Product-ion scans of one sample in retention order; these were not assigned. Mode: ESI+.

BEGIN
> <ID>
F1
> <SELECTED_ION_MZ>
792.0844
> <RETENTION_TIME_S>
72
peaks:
(107.9689;32);
(169.0852;59);
(171.0623;999);
(172.0648;114);
(173.0625;19);
(174.0615;27);
(175.0844;37);
(187.0260;23);
(193.1031;37);
(232.9647;22);
(341.4050;33);
(365.9573;34);
(389.1055;22);
(401.8927;18);
(423.8773;28);
(425.9366;31);
(444.0032;36);
(450.9029;22);
(532.9907;36);
(539.5580;22);
(539.9677;33);
(555.2491;23);
(556.3986;25);
(578.8340;29);
(596.4763;34);
(611.9293;33);
(644.0088;319);
(645.0160;23);
(646.0459;21);
(659.9802;35);
(681.7840;22);
(705.9495;26);
(716.2454;18);
(723.9945;20);
(729.9453;24);
(789.9641;22)
END

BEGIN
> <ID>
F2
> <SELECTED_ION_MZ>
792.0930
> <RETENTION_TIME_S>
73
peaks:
(168.0645;23);
(171.0619;999);
(171.1097;28);
(172.0645;132);
(173.0625;21);
(293.9016;34);
(363.8777;19);
(366.4028;31);
(367.0125;26);
(418.4493;27);
(465.9094;20);
(478.9901;23);
(480.8256;23);
(500.4099;25);
(519.8404;20);
(540.8253;18);
(542.5761;18);
(560.9755;25);
(564.3460;18);
(587.9476;29);
(602.0096;27);
(608.4929;23);
(622.0255;26);
(629.0415;24);
(637.6057;27);
(637.9977;16);
(640.9368;16);
(644.0059;143);
(644.9981;30);
(645.9901;22);
(646.0255;17);
(661.8373;18);
(677.9750;37);
(705.9815;29);
(723.9783;19);
(750.5637;26)
END

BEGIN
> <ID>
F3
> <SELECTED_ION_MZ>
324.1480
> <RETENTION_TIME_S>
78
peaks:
(103.0750;98);
(110.0697;118);
(113.9387;95);
(119.0963;113);
(127.0872;97);
(130.0646;188);
(137.1283;91);
(140.9202;111);
(145.0226;97);
(155.0822;122);
(159.0935;225);
(162.0309;98);
(165.0800;105);
(166.0594;116);
(167.0899;104);
(171.0603;132);
(179.0646;109);
(195.0878;104);
(209.0531;105);
(209.0991;111);
(224.1175;134);
(228.0277;104);
(230.0215;113);
(236.1161;95);
(249.2571;129);
(251.1364;100);
(267.1596;147);
(267.2670;102);
(273.1324;100);
(275.1079;114);
(285.0777;98);
(285.2810;198);
(286.2887;95);
(296.1475;107);
(309.2487;125);
(324.1448;999)
END

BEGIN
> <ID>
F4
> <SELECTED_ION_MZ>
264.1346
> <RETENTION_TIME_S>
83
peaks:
(114.0938;90);
(123.0885;73);
(147.1152;97);
(152.9507;116);
(160.9863;67);
(166.0171;103);
(177.1046;86);
(179.0353;97);
(183.9794;94);
(184.8983;112);
(185.0174;67);
(189.1112;103);
(192.9870;67);
(194.0085;94);
(194.0307;111);
(198.9123;54);
(203.0398;88);
(205.0041;92);
(206.0198;75);
(216.0833;103);
(216.9325;90);
(217.9832;56);
(222.1340;116);
(224.9995;84);
(225.0482;118);
(227.0700;129);
(231.0882;176);
(244.0317;94);
(244.8591;107);
(244.9089;107);
(245.0491;99);
(245.0896;92);
(247.0907;99);
(257.9086;51);
(262.1543;73);
(264.1334;999)
END

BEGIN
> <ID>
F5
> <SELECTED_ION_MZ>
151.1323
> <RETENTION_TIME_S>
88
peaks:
(87.9583;64);
(93.0602;100);
(93.0796;84);
(100.9523;66);
(106.0645;70);
(107.0691;70);
(108.0454;53);
(108.0764;60);
(120.0792;205);
(121.9672;47);
(123.0897;69);
(125.0147;82);
(126.0337;44);
(128.0188;55);
(129.0453;75);
(132.0008;78);
(134.0624;87);
(134.0943;413);
(134.9441;68);
(135.0620;49);
(135.1036;999);
(135.9005;30);
(136.1086;132);
(137.0817;60);
(137.8844;96);
(141.0455;136);
(151.1307;551)
END

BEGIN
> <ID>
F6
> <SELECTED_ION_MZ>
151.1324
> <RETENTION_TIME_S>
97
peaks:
(94.0614;48);
(98.0185;106);
(101.0383;57);
(106.0624;73);
(108.0805;64);
(110.0070;51);
(111.9695;85);
(112.0032;89);
(118.0712;79);
(119.0745;113);
(120.0800;85);
(121.0743;65);
(122.0991;63);
(123.0907;69);
(124.0176;44);
(124.0752;72);
(127.0837;79);
(129.0182;94);
(132.0060;52);
(134.0948;428);
(134.8955;40);
(135.0065;71);
(135.1034;999);
(136.1064;160);
(136.1757;33);
(138.0854;79);
(144.0464;49);
(151.1324;326)
END

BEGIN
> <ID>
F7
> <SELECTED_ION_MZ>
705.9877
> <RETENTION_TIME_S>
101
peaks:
(254.9194;96);
(290.9680;113);
(318.2019;113);
(354.9099;123);
(356.9299;107);
(370.9233;127);
(391.3818;148);
(398.3895;129);
(406.0367;90);
(417.2331;100);
(424.0248;96);
(436.9570;88);
(444.4772;105);
(447.9665;90);
(463.0830;103);
(472.0121;154);
(478.9815;127);
(485.4713;137);
(509.8700;113);
(521.0346;115);
(565.9595;129);
(582.0180;109);
(583.0244;92);
(602.0156;195);
(603.0071;107);
(614.8966;96);
(617.9700;96);
(620.9717;90);
(622.0305;144);
(633.3967;113);
(639.0238;109);
(642.4090;119);
(644.0128;999);
(645.0186;123);
(646.9821;107);
(690.0028;113)
END

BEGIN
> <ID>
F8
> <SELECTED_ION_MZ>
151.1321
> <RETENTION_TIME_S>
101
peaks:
(94.0653;127);
(105.0299;74);
(106.0051;92);
(107.9606;116);
(109.0780;172);
(110.0070;105);
(110.9379;67);
(110.9756;116);
(116.9300;114);
(120.0774;134);
(121.0300;119);
(121.0787;145);
(122.0312;172);
(128.0188;125);
(129.9808;89);
(131.0021;136);
(132.0002;168);
(134.0974;742);
(135.1032;999);
(135.1268;101);
(136.1098;300);
(137.1120;130);
(143.1331;83);
(144.9603;121);
(147.0042;130);
(151.1298;427)
END

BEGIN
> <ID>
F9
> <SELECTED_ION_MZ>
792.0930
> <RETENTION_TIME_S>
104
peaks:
(169.0878;32);
(171.0624;999);
(172.0652;126);
(173.0683;33);
(174.0982;29);
(213.0689;36);
(276.0410;26);
(373.4149;31);
(392.0710;32);
(426.9311;27);
(451.0042;26);
(451.5285;37);
(455.2915;25);
(468.8351;35);
(539.8075;23);
(545.9421;28);
(560.3068;31);
(577.0445;26);
(635.5571;30);
(637.9653;23);
(639.0337;24);
(643.9330;23);
(644.0055;264);
(644.4836;26);
(645.0096;85);
(646.0052;29);
(650.0024;26);
(658.3910;32);
(660.9877;29);
(663.9484;29);
(680.0280;26);
(681.7682;26);
(709.9530;39);
(740.9767;25);
(750.0040;32);
(768.0020;24)
END

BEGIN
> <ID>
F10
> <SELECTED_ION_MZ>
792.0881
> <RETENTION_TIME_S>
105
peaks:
(169.0541;43);
(171.0622;999);
(172.0650;104);
(172.1004;37);
(173.0730;41);
(256.9921;48);
(334.0101;47);
(337.8071;28);
(357.9645;23);
(402.9626;40);
(436.4371;30);
(448.9737;36);
(460.0472;41);
(474.0073;34);
(497.9998;31);
(529.3991;34);
(538.8416;28);
(564.9703;37);
(574.0128;39);
(574.3610;40);
(576.4901;25);
(590.8853;27);
(602.0496;26);
(622.0185;31);
(628.5923;39);
(639.9496;28);
(644.0074;307);
(644.2462;22);
(645.0063;140);
(686.0568;41);
(705.9869;34);
(722.9725;29);
(747.7040;25);
(749.9784;26);
(751.0217;37);
(768.0075;24)
END

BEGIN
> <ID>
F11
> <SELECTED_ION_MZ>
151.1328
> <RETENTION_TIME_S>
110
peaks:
(90.9757;77);
(95.0874;57);
(104.0106;62);
(105.0544;61);
(105.0687;74);
(106.0624;61);
(110.0100;101);
(116.9644;62);
(117.0591;62);
(118.0655;80);
(120.0786;69);
(122.0200;62);
(126.0136;78);
(127.0321;54);
(129.0386;74);
(132.0027;84);
(132.0743;56);
(133.0068;58);
(134.0948;393);
(134.9163;59);
(135.0458;95);
(135.1040;999);
(136.1090;89);
(137.1283;52);
(139.0694;58);
(140.0404;67);
(141.0242;74);
(147.0259;66);
(149.0111;67);
(149.1304;109);
(151.1303;337)
END

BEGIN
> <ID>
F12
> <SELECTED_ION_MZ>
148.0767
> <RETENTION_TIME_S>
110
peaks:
(90.9757;227);
(93.0297;148);
(106.0082;121);
(110.9756;141);
(116.9687;100);
(120.0831;362);
(121.0261;104);
(122.0969;134);
(124.0136;130);
(132.0044;146);
(134.0952;851);
(134.9810;116);
(135.1034;999);
(135.9493;56);
(135.9678;56)
END

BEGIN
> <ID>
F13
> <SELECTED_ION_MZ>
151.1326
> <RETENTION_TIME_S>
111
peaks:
(96.0678;55);
(105.0585;67);
(107.0597;43);
(110.0613;43);
(110.9756;27);
(119.0702;53);
(120.0826;132);
(121.0906;69);
(122.0815;47);
(128.0165;58);
(131.0311;84);
(132.0043;67);
(133.0828;55);
(134.0947;284);
(134.8837;42);
(135.1038;999);
(136.0282;75);
(136.1071;70);
(139.0624;105);
(140.0333;68);
(151.1293;270)
END

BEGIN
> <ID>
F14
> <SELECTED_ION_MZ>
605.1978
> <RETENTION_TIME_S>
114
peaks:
(126.0225;123);
(131.0539;123);
(163.0788;134);
(230.9491;143);
(283.0974;143);
(284.1209;127);
(299.0693;291);
(300.0723;250);
(313.0646;98);
(317.0778;544);
(318.0769;157);
(324.1116;114);
(329.0964;143);
(335.0884;480);
(336.0785;123);
(342.1077;118);
(343.2219;102);
(345.0739;999);
(345.1919;121);
(346.0853;121);
(347.0914;137);
(353.1014;143);
(363.0836;671);
(364.0857;162);
(368.0733;121);
(433.0429;114);
(436.0298;141);
(521.1119;121);
(532.5452;112);
(542.0526;102);
(559.1749;100);
(560.1793;100);
(561.1830;121);
(561.2396;121);
(571.0605;109);
(592.1729;100)
END

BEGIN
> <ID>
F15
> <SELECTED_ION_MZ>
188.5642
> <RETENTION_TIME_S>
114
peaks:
(95.0892;63);
(98.9606;71);
(105.9375;61);
(106.9909;58);
(107.0477;143);
(107.9792;70);
(109.0635;52);
(111.0972;75);
(116.9515;62);
(123.0819;67);
(125.0726;67);
(126.0203;63);
(131.0516;62);
(132.9448;147);
(135.9447;61);
(143.9987;64);
(144.9651;70);
(145.9300;72);
(146.9704;56);
(147.1056;64);
(150.0374;172);
(155.0822;88);
(159.0436;205);
(161.0419;78);
(163.9365;57);
(168.0496;144);
(170.0934;63);
(171.0577;61);
(173.0207;71);
(174.8974;53);
(175.0554;72);
(176.0442;78);
(177.0548;999);
(180.0590;77);
(181.9497;64);
(186.9430;63)
END

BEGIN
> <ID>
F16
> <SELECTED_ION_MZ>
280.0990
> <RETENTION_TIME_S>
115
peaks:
(115.0737;320);
(127.0052;386);
(149.0201;716);
(162.9823;452);
(167.9330;509);
(181.0167;349);
(182.9820;424);
(183.9146;556);
(187.0533;396);
(188.0426;565);
(188.9935;405);
(190.0456;612);
(190.9190;669);
(192.0950;396);
(195.0689;443);
(203.1845;462);
(208.9380;292);
(215.9517;528);
(219.1113;933);
(220.1127;999);
(221.2066;424);
(231.1760;311);
(235.9021;349);
(237.0345;528);
(241.0406;584);
(249.1095;462);
(255.8290;462);
(261.1193;594);
(261.1628;217);
(265.0624;433);
(267.0751;641)
END

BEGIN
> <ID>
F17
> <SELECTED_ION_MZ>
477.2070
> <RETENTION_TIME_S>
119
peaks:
(101.9506;24);
(136.0746;29);
(156.0354;24);
(171.0681;23);
(210.0816;26);
(219.1057;37);
(235.0748;65);
(237.0743;23);
(244.9338;25);
(253.0848;154);
(254.0868;29);
(261.1201;38);
(263.0768;25);
(271.0970;238);
(279.1902;24);
(280.0947;107);
(281.0797;229);
(282.0798;57);
(283.1043;999);
(284.1058;181);
(289.1088;114);
(290.1055;29);
(297.1278;26);
(299.0895;668);
(300.0941;120);
(301.1162;32);
(315.6723;24);
(317.1011;588);
(318.1037;81);
(335.1053;27);
(346.1244;23);
(449.2079;33);
(455.0638;29);
(461.2236;62);
(474.1808;24);
(477.2018;225)
END

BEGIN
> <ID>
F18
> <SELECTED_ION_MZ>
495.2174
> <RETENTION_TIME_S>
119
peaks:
(137.1050;119);
(172.0274;187);
(179.1180;187);
(227.0491;126);
(233.0325;122);
(235.0746;288);
(237.0976;140);
(253.0870;473);
(267.0469;113);
(269.0540;219);
(271.0757;458);
(271.0980;251);
(272.0728;266);
(274.0080;134);
(281.0398;122);
(281.0805;271);
(282.0594;128);
(283.0351;177);
(289.1075;232);
(297.0519;287);
(298.0670;173);
(299.0910;999);
(315.0613;575);
(317.0656;147);
(317.1008;679);
(349.1262;115);
(384.0305;113);
(399.8009;126);
(407.1041;113);
(447.1661;285);
(465.1757;347);
(466.1730;119);
(477.1984;790);
(478.2063;264);
(479.2030;228);
(495.2116;716)
END

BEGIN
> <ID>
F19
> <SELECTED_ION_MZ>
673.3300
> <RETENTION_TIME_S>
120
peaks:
(235.0747;51);
(253.0848;160);
(261.1210;118);
(262.1198;39);
(271.0944;78);
(280.0947;272);
(281.0800;634);
(281.2162;34);
(282.0831;104);
(289.1072;81);
(299.0899;980);
(300.0941;180);
(301.0896;39);
(303.0852;43);
(317.1017;933);
(318.1030;79);
(319.1057;35);
(325.0402;32);
(346.1702;34);
(378.1563;50);
(410.1513;91);
(410.6551;87);
(413.2617;34);
(431.1890;63);
(475.1774;55);
(477.2000;999);
(477.2699;35);
(477.3791;32);
(478.2036;326);
(479.2015;84);
(481.1902;36);
(495.2105;778);
(496.2111;221);
(497.2126;61);
(499.2187;35);
(518.2347;31)
END

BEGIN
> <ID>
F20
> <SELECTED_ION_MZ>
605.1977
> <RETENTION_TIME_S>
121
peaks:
(153.0591;46);
(155.0797;49);
(158.9650;49);
(211.0684;49);
(226.0007;49);
(236.0822;53);
(257.1122;52);
(261.1245;239);
(270.0037;49);
(271.0773;57);
(280.0957;999);
(280.1459;73);
(280.2430;50);
(281.0970;86);
(299.0692;244);
(300.0793;116);
(317.0815;270);
(318.0830;154);
(321.0020;52);
(331.0452;49);
(335.0934;386);
(336.0893;68);
(345.0744;267);
(346.1565;63);
(363.0872;374);
(364.0835;144);
(377.1392;49);
(378.1508;103);
(378.6596;48);
(379.1713;55);
(381.1673;46);
(410.1520;413);
(410.6582;134);
(413.1738;53);
(474.0551;47);
(560.1824;72)
END

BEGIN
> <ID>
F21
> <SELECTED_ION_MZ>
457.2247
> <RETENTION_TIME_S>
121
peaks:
(98.0573;11);
(107.0494;49);
(136.0754;165);
(137.0771;12);
(141.1389;10);
(147.0446;17);
(154.0718;23);
(155.0804;62);
(169.1337;28);
(197.1281;361);
(198.1318;46);
(216.0954;10);
(233.1275;24);
(234.1303;14);
(259.1022;11);
(261.1233;999);
(262.1259;180);
(263.1275;13);
(338.1506;11);
(358.1478;10);
(437.2054;11);
(455.2231;31);
(457.2200;58)
END

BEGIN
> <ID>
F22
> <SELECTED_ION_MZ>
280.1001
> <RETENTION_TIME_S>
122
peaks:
(91.0574;76);
(107.0523;62);
(119.0463;57);
(120.0582;58);
(136.0026;57);
(136.0743;98);
(144.9986;55);
(147.0107;69);
(147.0452;56);
(153.0541;60);
(155.0885;53);
(156.0304;55);
(158.9751;52);
(163.0076;51);
(165.0327;66);
(173.9924;56);
(174.0641;65);
(176.0600;55);
(177.0596;79);
(181.9953;60);
(183.0062;58);
(193.0272;65);
(197.1302;61);
(218.1183;52);
(219.1099;97);
(220.1097;60);
(238.0435;53);
(243.0220;56);
(243.1179;68);
(247.0594;53);
(254.0749;58);
(260.0993;63);
(261.1238;192);
(262.1237;119);
(271.0773;58);
(280.0972;999)
END

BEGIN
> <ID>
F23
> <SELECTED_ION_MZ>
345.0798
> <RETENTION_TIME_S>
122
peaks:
(97.9929;151);
(107.0499;345);
(136.0723;130);
(142.0162;135);
(147.0554;147);
(155.0401;135);
(163.0051;242);
(163.0762;244);
(174.0195;172);
(175.0055;250);
(187.9498;145);
(193.0157;189);
(198.1342;227);
(211.0172;147);
(227.0310;133);
(248.0991;147);
(256.1283;126);
(257.1070;322);
(259.1277;137);
(266.1096;183);
(271.0938;210);
(273.1357;158);
(281.0796;299);
(283.1006;187);
(287.0723;143);
(289.0971;189);
(299.0701;677);
(300.0772;202);
(301.1221;160);
(305.2959;141);
(317.0799;742);
(330.0357;133);
(335.0907;999);
(336.0953;248);
(338.0962;133);
(343.1032;250)
END

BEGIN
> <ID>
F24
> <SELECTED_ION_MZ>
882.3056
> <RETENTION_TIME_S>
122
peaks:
(291.0189;106);
(300.0699;114);
(301.0755;138);
(315.0438;307);
(317.0556;191);
(333.0523;493);
(335.0526;197);
(335.0842;337);
(336.0902;124);
(337.0577;128);
(345.0463;126);
(352.0197;126);
(359.0485;211);
(360.0499;134);
(361.0472;895);
(362.0597;646);
(363.0660;181);
(365.0517;130);
(380.0760;999);
(381.0769;122);
(421.1569;106);
(424.8734;104);
(429.1288;120);
(509.3250;191);
(559.1858;134);
(575.1531;475);
(576.1573;353);
(577.1572;242);
(620.1529;189);
(621.1661;132);
(622.1827;942);
(623.1848;248);
(624.1846;116);
(624.2241;110);
(641.1586;112);
(687.4252;195)
END

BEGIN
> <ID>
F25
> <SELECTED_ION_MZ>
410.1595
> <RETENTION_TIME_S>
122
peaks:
(98.0599;72);
(107.0469;136);
(135.0689;75);
(136.0731;124);
(153.0706;64);
(155.0873;62);
(193.0399;78);
(197.1276;113);
(199.9775;71);
(211.0432;81);
(211.1299;81);
(211.1560;69);
(213.0740;135);
(217.1230;63);
(218.1183;80);
(222.9950;70);
(244.9712;70);
(256.0646;74);
(261.1230;233);
(262.1189;119);
(279.1379;91);
(280.0564;87);
(280.0962;999);
(281.1038;161);
(281.1765;67);
(289.0984;70);
(299.0709;237);
(317.0816;194);
(318.0812;63);
(320.9841;74);
(323.2236;147);
(325.0652;81);
(329.0980;133);
(335.0888;195);
(359.0642;64);
(371.1188;69)
END

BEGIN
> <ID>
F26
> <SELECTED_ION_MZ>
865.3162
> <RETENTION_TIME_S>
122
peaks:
(261.1210;42);
(283.1120;48);
(298.9796;35);
(299.0694;254);
(300.0747;94);
(301.0652;37);
(317.0792;441);
(317.2158;48);
(318.0833;52);
(319.0865;50);
(333.0499;61);
(335.0912;424);
(336.0941;99);
(337.0906;35);
(343.0555;57);
(344.0596;57);
(345.0749;999);
(345.1993;36);
(346.0793;319);
(346.1391;40);
(359.1023;39);
(363.0861;652);
(364.0894;180);
(365.1010;59);
(366.1032;68);
(408.0241;39);
(410.0688;40);
(559.1840;225);
(560.1843;94);
(605.1898;836);
(606.1960;301);
(607.1959;125);
(608.2011;56);
(622.1791;40);
(624.2142;37);
(650.1395;45)
END

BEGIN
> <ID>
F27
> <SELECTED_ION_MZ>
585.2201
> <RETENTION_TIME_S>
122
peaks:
(107.0479;184);
(119.0463;119);
(154.0727;146);
(233.0801;133);
(261.1187;113);
(271.1035;121);
(280.0962;235);
(297.1019;131);
(299.0702;370);
(305.0850;174);
(317.0815;546);
(317.1307;113);
(323.0950;313);
(324.1060;178);
(325.0928;625);
(326.1134;117);
(335.0925;760);
(341.1115;208);
(343.0543;111);
(343.1022;247);
(345.1142;111);
(349.1298;218);
(372.1162;115);
(389.0994;295);
(407.1075;265);
(410.1816;115);
(419.1865;125);
(429.1427;115);
(459.1495;113);
(476.1890;138);
(478.1543;142);
(513.1692;131);
(517.2030;117);
(565.2052;281);
(566.2032;356);
(583.2133;999)
END

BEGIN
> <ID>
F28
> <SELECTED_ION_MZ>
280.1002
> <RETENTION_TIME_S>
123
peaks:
(108.0537;287);
(112.0264;155);
(113.0704;157);
(126.0248;170);
(136.0756;537);
(137.0468;157);
(145.0083;150);
(149.0203;152);
(153.0676;250);
(154.0726;369);
(155.0062;152);
(155.0829;297);
(156.0320;168);
(168.0491;199);
(177.0544;168);
(178.9981;150);
(187.0152;157);
(188.0836;150);
(193.0168;498);
(197.0083;160);
(203.0626;152);
(205.9799;150);
(211.0289;245);
(213.0429;183);
(219.0423;196);
(220.0685;150);
(220.1128;374);
(229.0490;201);
(236.0805;232);
(236.1162;165);
(243.1113;186);
(249.1190;165);
(250.0811;434);
(258.1229;160);
(261.1231;999);
(271.0782;157)
END

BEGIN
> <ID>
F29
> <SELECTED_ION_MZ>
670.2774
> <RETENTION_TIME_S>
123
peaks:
(152.9494;23);
(154.0727;25);
(155.0897;25);
(233.1288;25);
(236.0367;30);
(261.1197;105);
(262.1324;24);
(280.0957;999);
(281.1009;67);
(289.1017;35);
(300.0764;23);
(317.0809;34);
(318.0884;83);
(338.0488;30);
(345.0589;23);
(362.0428;30);
(365.1051;24);
(367.0465;27);
(383.0329;28);
(410.0787;26);
(410.1539;617);
(410.6540;294);
(411.1552;94);
(411.6546;29);
(412.1526;41);
(413.1609;26);
(413.2667;60);
(413.6646;67);
(430.6579;26);
(496.1898;26);
(540.2084;108);
(540.7182;49);
(565.1929;37);
(582.1379;23);
(621.1505;43);
(627.1865;27)
END

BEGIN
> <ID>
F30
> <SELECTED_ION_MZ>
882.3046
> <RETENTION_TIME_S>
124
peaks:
(210.9913;80);
(259.1407;85);
(299.0602;103);
(300.0682;118);
(315.0397;129);
(316.0308;89);
(317.0539;126);
(317.0800;249);
(318.0920;84);
(319.0364;80);
(333.0537;385);
(334.0522;126);
(335.0575;134);
(335.0862;277);
(336.1026;85);
(337.0444;79);
(347.0433;80);
(361.0466;811);
(362.0616;427);
(363.0711;217);
(364.0488;84);
(365.0543;140);
(380.0757;999);
(381.0780;239);
(395.1311;87);
(429.1506;83);
(574.1592;148);
(575.1591;336);
(576.1548;148);
(577.1611;137);
(579.1683;84);
(621.1620;263);
(622.1792;797);
(623.1783;408);
(624.1750;114);
(632.6708;88)
END

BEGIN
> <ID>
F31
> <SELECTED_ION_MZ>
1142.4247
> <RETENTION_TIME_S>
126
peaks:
(283.1078;73);
(298.1167;48);
(317.0782;76);
(335.0550;85);
(335.0866;86);
(357.0107;49);
(362.0655;588);
(363.0663;147);
(369.1662;53);
(379.9881;72);
(380.0778;951);
(381.0761;146);
(381.1151;66);
(382.0808;110);
(445.0272;57);
(469.4776;65);
(481.0310;61);
(481.0746;52);
(522.0529;53);
(538.9574;50);
(557.0845;72);
(589.0535;48);
(590.5566;61);
(619.2621;61);
(622.1794;999);
(622.5599;61);
(623.1846;402);
(624.0156;52);
(624.1849;171);
(645.6567;62);
(861.5533;54);
(882.3041;214);
(883.2944;131);
(889.6544;55);
(918.4778;64);
(1029.8739;71)
END

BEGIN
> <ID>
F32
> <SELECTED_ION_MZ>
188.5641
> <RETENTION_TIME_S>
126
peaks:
(105.9436;78);
(107.0491;268);
(109.0718;88);
(113.0715;89);
(118.9725;80);
(119.0468;78);
(119.9760;72);
(124.9614;91);
(130.0602;69);
(130.9628;79);
(132.0446;68);
(137.0525;101);
(144.0393;92);
(144.9652;78);
(145.9338;70);
(146.0557;83);
(147.0226;80);
(147.0501;88);
(149.1232;82);
(150.0400;318);
(151.1227;69);
(157.0688;86);
(159.0438;249);
(163.0185;83);
(163.0560;78);
(163.9416;75);
(168.0481;400);
(168.1339;158);
(169.0516;69);
(171.9102;68);
(175.0053;86);
(176.9856;82);
(177.0549;999);
(178.9955;86);
(179.9713;84);
(183.0440;148)
END

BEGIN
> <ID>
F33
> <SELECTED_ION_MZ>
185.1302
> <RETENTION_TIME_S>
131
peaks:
(99.0537;135);
(100.9303;126);
(101.9496;331);
(103.8990;123);
(113.0367;121);
(113.9620;123);
(117.9588;130);
(120.0451;130);
(125.0036;174);
(126.9738;126);
(127.9692;121);
(128.0255;169);
(128.0570;130);
(128.9566;140);
(133.0412;153);
(136.0106;181);
(139.9853;233);
(140.1065;400);
(141.1046;142);
(141.9806;128);
(142.0447;121);
(142.8737;117);
(142.9809;149);
(143.0605;174);
(143.9606;160);
(145.9324;121);
(149.0526;130);
(151.0737;121);
(154.9360;140);
(155.0773;146);
(157.1351;137);
(161.9650;128);
(162.0055;133);
(171.9021;137);
(182.9981;121);
(185.1283;999)
END

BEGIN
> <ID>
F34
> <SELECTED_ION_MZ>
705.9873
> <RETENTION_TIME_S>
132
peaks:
(128.9640;94);
(215.0081;105);
(286.0530;118);
(297.1003;67);
(351.9505;87);
(387.8934;83);
(387.9914;71);
(429.7856;89);
(435.9508;65);
(436.0547;67);
(451.9093;105);
(461.0509;87);
(474.0464;78);
(489.4126;78);
(497.9818;91);
(500.0049;103);
(517.9818;91);
(519.1193;82);
(525.8929;80);
(535.9537;74);
(537.9459;100);
(560.0380;76);
(562.0225;67);
(563.0232;67);
(566.0064;100);
(573.9509;71);
(577.9725;92);
(602.0239;194);
(622.0433;67);
(644.0046;999);
(644.1302;71);
(645.0184;120);
(656.3954;83);
(658.0031;109);
(683.9838;72);
(705.9855;359)
END

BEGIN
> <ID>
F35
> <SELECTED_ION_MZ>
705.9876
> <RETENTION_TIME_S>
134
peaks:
(235.9235;76);
(253.9417;114);
(318.8732;125);
(345.9873;84);
(346.9245;90);
(359.2497;74);
(361.9972;143);
(362.0805;123);
(367.1575;121);
(382.8886;90);
(393.1042;88);
(393.9807;123);
(409.9439;151);
(422.0436;80);
(433.9544;127);
(456.0011;74);
(475.3732;123);
(484.9978;96);
(511.2415;94);
(543.4522;88);
(550.7937;84);
(562.9996;80);
(583.0263;82);
(602.0255;309);
(603.0211;108);
(604.6454;125);
(622.0303;104);
(640.9974;112);
(643.0346;78);
(644.0081;999);
(645.0018;345);
(646.0082;135);
(665.9653;82);
(673.0664;112);
(685.9579;96);
(703.9949;125)
END

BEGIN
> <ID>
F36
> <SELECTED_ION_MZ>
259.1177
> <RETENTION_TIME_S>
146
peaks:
(119.9601;77);
(131.0881;88);
(136.0723;112);
(153.0172;79);
(154.0702;100);
(155.0921;111);
(164.0103;116);
(174.1560;67);
(176.9273;68);
(184.0010;102);
(185.1339;105);
(192.9965;74);
(197.0669;97);
(198.0179;100);
(200.9242;93);
(204.9785;72);
(209.0531;130);
(215.0343;121);
(217.0351;112);
(217.1378;102);
(219.1129;125);
(220.1009;82);
(225.0533;90);
(227.1030;100);
(229.1018;68);
(233.1257;75);
(235.1247;132);
(236.0550;93);
(237.2244;90);
(241.0375;111);
(243.0159;100);
(244.0656;86);
(247.1346;107);
(254.1130;72);
(257.2475;360);
(259.1145;999)
END

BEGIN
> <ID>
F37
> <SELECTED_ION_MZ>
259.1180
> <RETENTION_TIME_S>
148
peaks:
(95.0465;521);
(107.0527;521);
(121.9694;510);
(122.0859;624);
(129.9785;458);
(131.0494;521);
(136.0737;895);
(151.0370;541);
(156.9391;562);
(156.9940;458);
(160.0710;541);
(167.1422;562);
(171.9047;646);
(185.9851;583);
(187.0941;635);
(189.0291;458);
(193.0063;604);
(198.9123;666);
(198.9404;468);
(215.1190;604);
(217.0322;521);
(217.0997;687);
(219.0481;676);
(220.0242;489);
(220.1157;646);
(220.9314;552);
(227.0971;510);
(227.1330;614);
(228.0337;739);
(228.1149;791);
(233.1288;468);
(238.0866;468);
(243.1307;479);
(253.0703;479);
(254.9703;999);
(257.2482;739)
END

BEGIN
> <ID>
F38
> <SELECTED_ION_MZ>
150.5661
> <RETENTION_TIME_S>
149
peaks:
(98.9626;38);
(103.0528;40);
(106.0625;38);
(107.0506;20);
(108.0206;44);
(109.0697;38);
(110.9714;38);
(119.0680;33);
(120.0802;39);
(122.0178;41);
(123.0951;52);
(125.1060;39);
(127.0030;21);
(128.9843;55);
(130.0375;49);
(132.0050;39);
(132.0834;47);
(134.0970;215);
(134.9395;31);
(135.0319;41);
(135.1038;999);
(136.0119;44);
(136.1082;75);
(137.1470;17)
END

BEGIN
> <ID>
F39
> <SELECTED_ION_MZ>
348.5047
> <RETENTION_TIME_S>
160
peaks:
(125.9914;102);
(140.0876;74);
(150.0664;178);
(155.0204;76);
(169.0026;101);
(181.0973;80);
(191.0099;70);
(192.0767;999);
(193.0822;277);
(200.9526;82);
(203.9542;87);
(208.1191;76);
(209.0101;117);
(220.8694;76);
(223.0788;74);
(241.0823;154);
(253.0041;71);
(255.0594;76);
(259.0892;150);
(266.9745;76);
(267.0493;73);
(269.0782;99);
(277.1057;190);
(285.9860;79);
(287.0889;430);
(287.1415;108);
(301.0137;89);
(305.1003;200);
(305.2200;101);
(306.1212;110);
(307.0725;85);
(315.0152;77);
(320.0474;96);
(323.0808;79);
(330.0409;74);
(332.9420;83)
END

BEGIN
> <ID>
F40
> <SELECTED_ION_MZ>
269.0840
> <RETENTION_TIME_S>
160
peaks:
(125.0692;276);
(131.0008;109);
(133.0230;102);
(137.0026;93);
(143.0140;98);
(153.0666;92);
(158.9627;89);
(162.0614;96);
(166.0551;129);
(171.0683;90);
(181.0589;164);
(181.0968;999);
(186.0124;90);
(191.1805;95);
(194.9946;131);
(196.0626;96);
(202.0855;105);
(211.1215;100);
(211.1417;96);
(219.0410;233);
(226.0817;103);
(229.0982;146);
(235.0921;172);
(237.0522;208);
(240.0962;98);
(244.0970;207);
(245.0493;90);
(245.0992;122);
(248.0751;174);
(249.0689;90);
(255.0615;119);
(257.0757;355);
(258.0827;258);
(267.0473;253);
(267.1192;98);
(267.1436;93)
END

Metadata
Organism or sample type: Actinomyces meyeri
Acquired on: maXis
Material: biofilm extract
Data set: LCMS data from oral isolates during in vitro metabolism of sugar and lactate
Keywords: oral bacteria
Repository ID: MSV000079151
